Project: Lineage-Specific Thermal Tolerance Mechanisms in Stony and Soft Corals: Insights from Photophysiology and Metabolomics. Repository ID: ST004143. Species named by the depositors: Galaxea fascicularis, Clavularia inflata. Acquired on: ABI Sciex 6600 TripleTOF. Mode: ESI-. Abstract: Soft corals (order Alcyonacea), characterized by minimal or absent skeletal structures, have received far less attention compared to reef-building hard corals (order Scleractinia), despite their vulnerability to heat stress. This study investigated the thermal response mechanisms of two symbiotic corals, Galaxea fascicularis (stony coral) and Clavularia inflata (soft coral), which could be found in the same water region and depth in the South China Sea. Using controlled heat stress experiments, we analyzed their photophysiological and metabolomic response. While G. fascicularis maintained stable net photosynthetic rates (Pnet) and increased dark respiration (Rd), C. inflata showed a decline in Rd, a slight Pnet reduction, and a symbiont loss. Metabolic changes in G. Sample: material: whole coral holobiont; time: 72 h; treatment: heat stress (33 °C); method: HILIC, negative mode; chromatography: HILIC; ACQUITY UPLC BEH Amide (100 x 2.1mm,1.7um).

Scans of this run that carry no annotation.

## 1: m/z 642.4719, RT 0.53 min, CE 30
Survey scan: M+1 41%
642.4795 / 100
388.2527 / 1
616.4608 / 1
386.2338 / 1

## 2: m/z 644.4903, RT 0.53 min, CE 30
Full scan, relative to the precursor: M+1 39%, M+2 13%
644.4991 / 100
388.2526 / 2
642.4579 / 1

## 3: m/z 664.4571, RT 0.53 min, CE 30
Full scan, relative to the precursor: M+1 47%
664.4633 / 100
644.4982 / 55
388.2502 / 1
408.2177 / 1
645.7562 / 1
410.2370 / 1

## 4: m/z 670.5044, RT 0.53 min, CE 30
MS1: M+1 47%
670.5093 / 100
388.2516 / 1

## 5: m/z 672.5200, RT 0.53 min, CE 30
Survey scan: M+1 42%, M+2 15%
672.5249 / 100
388.2517 / 1
670.5095 / 1

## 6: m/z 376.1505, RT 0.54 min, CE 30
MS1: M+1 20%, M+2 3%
126.0600 / 100
161.0719 / 2

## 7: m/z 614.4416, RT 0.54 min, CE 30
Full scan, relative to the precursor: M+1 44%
614.4461 / 100
358.2050 / 1
612.4915 / 1
330.1716 / 1
126.0569 / 1

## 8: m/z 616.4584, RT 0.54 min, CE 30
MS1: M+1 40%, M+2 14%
616.4610 / 100
360.2191 / 2
388.2529 / 1

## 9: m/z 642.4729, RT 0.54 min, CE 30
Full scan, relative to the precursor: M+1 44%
642.4775 / 100
616.4614 / 2
388.2521 / 1

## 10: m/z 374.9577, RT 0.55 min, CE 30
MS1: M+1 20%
313.1477 / 100
124.0370 / 25
160.0272 / 19
65.9970 / 17

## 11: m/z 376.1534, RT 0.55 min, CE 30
126.0630 / 100
161.0724 / 5
112.0404 / 1

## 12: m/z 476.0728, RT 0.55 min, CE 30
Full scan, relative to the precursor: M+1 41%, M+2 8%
193.9903 / 100
126.0575 / 95
237.9806 / 68
225.9803 / 46
207.9704 / 24
112.0394 / 16
100.9339 / 15
333.0134 / 7
175.9811 / 4
159.0560 / 4

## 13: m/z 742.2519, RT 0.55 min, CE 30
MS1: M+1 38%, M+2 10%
303.0978 / 100
257.0565 / 11
251.1033 / 8
126.0561 / 8
276.0856 / 7
213.0658 / 5
376.1541 / 5
321.1115 / 4
376.1357 / 2
289.0850 / 1

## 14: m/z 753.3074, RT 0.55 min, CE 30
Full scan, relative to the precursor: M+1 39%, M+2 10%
251.1105 / 100
126.0599 / 73
376.1523 / 66
205.0618 / 1

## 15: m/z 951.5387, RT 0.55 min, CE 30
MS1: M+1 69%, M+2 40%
951.5479 / 100
891.5273 / 1
57.9766 / 1
541.2070 / 1
251.1043 / 1

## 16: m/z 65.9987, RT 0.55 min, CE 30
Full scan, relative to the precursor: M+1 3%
66.0000 / 100

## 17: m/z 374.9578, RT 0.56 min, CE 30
126.0547 / 100
180.0220 / 14
112.0384 / 4
124.0355 / 2

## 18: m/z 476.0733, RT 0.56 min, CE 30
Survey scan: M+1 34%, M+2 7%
193.9906 / 100
237.9810 / 85
225.9796 / 50
207.9692 / 17
112.0397 / 12
333.0164 / 9
100.9318 / 8
175.9811 / 5
181.9908 / 4
286.9704 / 4

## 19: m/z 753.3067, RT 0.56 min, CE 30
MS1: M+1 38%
251.1105 / 100
376.1549 / 81
126.0600 / 76
205.0615 / 1
251.8645 / 1
161.0711 / 1

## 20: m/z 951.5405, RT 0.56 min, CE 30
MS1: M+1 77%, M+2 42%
951.5483 / 100
251.1034 / 1
376.1492 / 1
891.5273 / 1
541.2106 / 1
126.0559 / 1

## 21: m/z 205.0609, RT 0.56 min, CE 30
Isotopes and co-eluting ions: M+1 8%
189.1344 / 100
41.0052 / 35
96.9632 / 27
125.0236 / 20

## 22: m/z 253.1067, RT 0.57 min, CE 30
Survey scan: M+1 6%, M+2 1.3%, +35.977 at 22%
65.9989 / 100
96.9626 / 83
112.0392 / 36
124.9930 / 25
52.0201 / 16
128.0544 / 13

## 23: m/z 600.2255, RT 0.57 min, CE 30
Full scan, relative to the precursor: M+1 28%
126.0556 / 100
251.1022 / 23
112.0404 / 4
376.1450 / 3
161.0697 / 1

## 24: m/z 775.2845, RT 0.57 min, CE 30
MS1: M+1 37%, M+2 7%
525.1938 / 100
275.0989 / 27
273.0831 / 24
400.1458 / 13
126.0559 / 4
376.1494 / 4
251.1034 / 4
511.1764 / 3
398.1277 / 3
650.2365 / 1

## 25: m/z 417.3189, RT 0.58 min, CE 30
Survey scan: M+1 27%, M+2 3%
59.0146 / 100

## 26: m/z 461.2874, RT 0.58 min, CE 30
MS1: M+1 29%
59.0145 / 100
211.0335 / 22
126.0555 / 7
61.9888 / 6
419.3508 / 1

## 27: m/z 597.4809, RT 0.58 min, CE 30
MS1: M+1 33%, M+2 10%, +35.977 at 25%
61.9891 / 100
537.5066 / 49
534.4892 / 17
535.4917 / 5
536.5023 / 2
507.4997 / 2
59.0141 / 2
280.2633 / 2
504.4811 / 1

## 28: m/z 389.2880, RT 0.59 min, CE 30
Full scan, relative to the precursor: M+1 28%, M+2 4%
59.0147 / 100

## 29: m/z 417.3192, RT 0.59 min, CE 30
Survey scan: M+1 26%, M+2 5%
59.0147 / 100

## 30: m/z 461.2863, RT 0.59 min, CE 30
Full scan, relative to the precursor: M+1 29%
59.0144 / 100
211.0335 / 15
61.9888 / 5
126.0556 / 5

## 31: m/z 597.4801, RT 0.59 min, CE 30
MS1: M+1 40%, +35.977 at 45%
61.9888 / 100
537.5068 / 42
534.4914 / 20
126.0552 / 7
535.4879 / 6
536.4964 / 3
280.2609 / 2
251.1011 / 2
579.4341 / 1
255.2355 / 1

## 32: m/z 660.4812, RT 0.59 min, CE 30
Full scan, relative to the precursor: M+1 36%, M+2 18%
660.4872 / 100
376.2090 / 1

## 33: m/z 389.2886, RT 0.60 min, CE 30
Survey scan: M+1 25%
59.0146 / 100

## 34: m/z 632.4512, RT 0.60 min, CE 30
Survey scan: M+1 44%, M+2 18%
632.4539 / 100
376.2102 / 1

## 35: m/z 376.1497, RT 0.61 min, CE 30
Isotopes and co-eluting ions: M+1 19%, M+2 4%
126.0597 / 100
161.0716 / 2

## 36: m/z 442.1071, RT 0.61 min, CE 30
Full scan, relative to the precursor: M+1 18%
61.9890 / 100
112.0403 / 2
129.0197 / 1
317.2104 / 1

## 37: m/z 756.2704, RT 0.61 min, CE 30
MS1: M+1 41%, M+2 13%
251.1032 / 100
126.0562 / 90
376.1508 / 45
254.0648 / 6
330.1073 / 3
332.1613 / 3
588.4987 / 1

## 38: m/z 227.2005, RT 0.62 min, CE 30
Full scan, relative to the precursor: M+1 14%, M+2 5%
227.2034 / 100
209.1851 / 3
66.0007 / 1
96.9609 / 1

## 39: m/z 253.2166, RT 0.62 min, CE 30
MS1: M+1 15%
253.2168 / 100

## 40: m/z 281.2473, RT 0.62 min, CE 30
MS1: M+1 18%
281.2481 / 100

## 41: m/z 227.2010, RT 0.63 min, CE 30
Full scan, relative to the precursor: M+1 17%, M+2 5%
227.2034 / 100
209.1922 / 4

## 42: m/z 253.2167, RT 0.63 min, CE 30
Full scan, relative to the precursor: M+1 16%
253.2159 / 100

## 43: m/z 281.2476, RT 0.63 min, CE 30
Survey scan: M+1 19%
281.2485 / 100

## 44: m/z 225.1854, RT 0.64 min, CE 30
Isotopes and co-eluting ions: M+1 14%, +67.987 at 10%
225.1877 / 100
149.0002 / 12
59.0142 / 10
65.9999 / 5
57.0361 / 3
96.9578 / 2
41.0051 / 1

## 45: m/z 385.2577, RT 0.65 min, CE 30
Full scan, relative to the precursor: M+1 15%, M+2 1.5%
297.1695 / 100
265.1436 / 75
349.2602 / 39
227.1285 / 36
293.2093 / 32
303.2271 / 22
139.1093 / 19
325.2031 / 17
59.0158 / 16
273.2151 / 16

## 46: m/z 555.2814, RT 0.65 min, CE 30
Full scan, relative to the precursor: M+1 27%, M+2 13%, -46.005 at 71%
555.2841 / 100
225.0077 / 1

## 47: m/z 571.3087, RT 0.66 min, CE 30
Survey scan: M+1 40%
275.2004 / 100
253.0921 / 22
231.2099 / 2

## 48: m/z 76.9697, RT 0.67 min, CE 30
59.9682 / 100
76.9707 / 41

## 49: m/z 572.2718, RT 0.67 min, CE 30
276.2033 / 100
275.1993 / 63
61.9888 / 15
253.0909 / 13
254.0951 / 8
275.3358 / 2
255.0908 / 1
232.2171 / 1
161.0433 / 1
59.0146 / 1

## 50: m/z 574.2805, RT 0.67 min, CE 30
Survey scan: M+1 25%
61.9885 / 100
278.2162 / 33
277.2120 / 16
276.2002 / 9
253.0890 / 8
275.2001 / 5
126.0557 / 4
252.0997 / 3
322.2779 / 2
254.1002 / 2

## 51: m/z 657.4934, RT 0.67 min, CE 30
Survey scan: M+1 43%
657.4955 / 100
140.0107 / 1

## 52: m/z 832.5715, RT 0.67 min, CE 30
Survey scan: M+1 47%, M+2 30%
832.5701 / 100
800.5449 / 13
657.4982 / 11
744.4673 / 5
780.5905 / 3
758.5882 / 2
758.5511 / 2
782.5945 / 2
711.5281 / 2
363.2528 / 2

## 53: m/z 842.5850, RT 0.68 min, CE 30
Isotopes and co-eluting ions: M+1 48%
766.5692 / 100
768.5555 / 87
842.5839 / 38
707.4907 / 36
782.6082 / 28
708.5023 / 24
751.5502 / 13
681.4930 / 10
810.5602 / 10
780.5706 / 9

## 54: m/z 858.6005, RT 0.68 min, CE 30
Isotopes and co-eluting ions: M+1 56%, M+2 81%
784.5717 / 100
858.5936 / 67
327.2284 / 19
776.5529 / 9
739.5165 / 8
737.5433 / 7
796.6293 / 5
738.5433 / 5
736.5274 / 5
826.5570 / 4

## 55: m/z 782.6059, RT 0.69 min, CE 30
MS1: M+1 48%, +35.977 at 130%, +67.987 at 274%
782.6157 / 100
602.5458 / 7
744.4821 / 3
620.5510 / 3
730.5713 / 2
780.1138 / 1
119.0358 / 1
736.5323 / 1
722.5105 / 1
620.5831 / 1

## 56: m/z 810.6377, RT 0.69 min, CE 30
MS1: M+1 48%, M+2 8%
810.6432 / 100
750.5400 / 16
630.5818 / 5
648.5873 / 3
736.5117 / 2
753.5609 / 1
724.5387 / 1
736.4748 / 1
119.0328 / 1
179.0552 / 1

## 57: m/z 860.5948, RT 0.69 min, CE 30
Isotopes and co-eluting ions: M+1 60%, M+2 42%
860.6022 / 100
828.5726 / 9
786.5814 / 7
750.5405 / 5
772.5146 / 5
327.2258 / 4
739.5065 / 4
786.5598 / 3
798.6090 / 2
790.5468 / 2

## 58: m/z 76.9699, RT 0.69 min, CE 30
59.9683 / 100
76.9709 / 25

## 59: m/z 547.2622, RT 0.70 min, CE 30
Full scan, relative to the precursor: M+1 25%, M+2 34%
251.2003 / 100
253.0924 / 40
249.1897 / 13
126.0533 / 8
251.2230 / 7
447.2577 / 6
275.1888 / 5
112.0414 / 3
303.2444 / 3
59.0137 / 2

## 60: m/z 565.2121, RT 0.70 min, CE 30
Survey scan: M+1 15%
126.0560 / 100
251.1069 / 24
477.2619 / 22
565.2181 / 8
376.1470 / 5
521.2489 / 4
237.0848 / 3
